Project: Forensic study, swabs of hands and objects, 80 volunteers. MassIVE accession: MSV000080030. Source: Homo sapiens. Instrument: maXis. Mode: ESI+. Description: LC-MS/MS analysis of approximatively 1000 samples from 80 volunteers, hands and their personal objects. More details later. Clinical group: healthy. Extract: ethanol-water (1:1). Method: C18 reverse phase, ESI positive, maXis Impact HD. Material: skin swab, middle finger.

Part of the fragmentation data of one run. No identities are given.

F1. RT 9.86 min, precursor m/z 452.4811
111.082; 112 / 200.207; 137 / 216.918; 125 /
217.079; 125 / 218.919; 180 / 249.926; 127 /
256.948; 130 / 318.857; 112 / 337.093; 137 /
407.345; 102 / 424.141; 115 / 427.451; 105 /
428.270; 142 / 452.482; 999

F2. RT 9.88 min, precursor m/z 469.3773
80.953; 139 / 90.977; 180 / 151.124; 156 /
172.113; 183 / 184.879; 139 / 217.082; 178 /
218.907; 151 / 266.859; 153 / 267.098; 198 /
287.174; 151 / 362.206; 146 / 466.536; 302 /
467.532; 247 / 469.379; 999

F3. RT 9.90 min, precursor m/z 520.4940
111.112; 189 / 117.037; 180 / 117.095; 192 /
136.116; 212 / 141.181; 250 / 197.234; 189 /
213.187; 192 / 270.248; 230 / 486.339; 224 /
503.463; 999 / 503.539; 262 / 504.474; 371 /
507.615; 224 / 518.172; 195

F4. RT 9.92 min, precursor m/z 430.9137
90.977; 705 / 158.017; 158 / 158.963; 782 /
158.996; 195 / 226.952; 999 / 227.952; 138 /
243.941; 147 / 247.960; 175 / 294.939; 124 /
311.299; 243 / 362.929; 130 / 363.923; 135 /
429.234; 147 / 429.318; 322

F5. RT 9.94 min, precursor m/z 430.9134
90.976; 411 / 158.963; 715 / 226.952; 999 /
227.953; 163 / 229.100; 127 / 254.152; 171 /
294.939; 149 / 295.152; 127 / 309.272; 141 /
311.287; 309 / 362.921; 511 / 365.099; 199 /
387.274; 135 / 429.335; 232

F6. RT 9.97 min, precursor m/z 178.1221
97.974; 305 / 113.963; 289 / 129.969; 176 /
132.967; 240 / 134.987; 272 / 140.983; 187 /
144.004; 208 / 145.933; 235 / 147.013; 422 /
161.972; 251 / 162.008; 385 / 163.962; 256 /
167.059; 331 / 178.125; 999

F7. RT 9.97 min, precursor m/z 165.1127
84.959; 626 / 88.956; 119 / 102.970; 121 /
108.960; 121 / 116.949; 135 / 119.979; 206 /
125.985; 999 / 137.964; 119 / 143.997; 899 /
144.957; 133 / 153.002; 396 / 161.976; 152 /
162.005; 423 / 162.977; 131

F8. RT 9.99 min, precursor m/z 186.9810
119.974; 939 / 137.980; 353 / 139.984; 379 /
141.952; 358 / 142.989; 701 / 143.999; 394 /
144.957; 434 / 145.954; 550 / 163.938; 439 /
163.966; 600 / 165.966; 535 / 177.076; 358 /
181.951; 999 / 181.979; 550

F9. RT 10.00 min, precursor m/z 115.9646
103.962; 451 / 107.976; 419 / 108.962; 322 /
113.037; 443 / 114.029; 532 / 115.967; 999

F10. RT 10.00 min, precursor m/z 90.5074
79.018; 401 / 87.009; 333 / 88.001; 198 /
88.025; 999 / 88.937; 40

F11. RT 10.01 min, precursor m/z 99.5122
79.022; 539 / 87.002; 999 / 88.002; 149 /
89.000; 397 / 90.950; 376 / 91.011; 298 /
91.117; 191 / 91.952; 220 / 95.116; 213 /
96.020; 326 / 97.010; 595 / 97.030; 241

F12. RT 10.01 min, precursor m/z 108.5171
86.004; 364 / 86.892; 406 / 87.004; 999 /
95.012; 166 / 95.973; 239 / 96.009; 333 /
96.026; 411 / 97.993; 281 / 98.014; 734 /
98.875; 125 / 98.968; 62 / 99.013; 349 /
105.972; 125
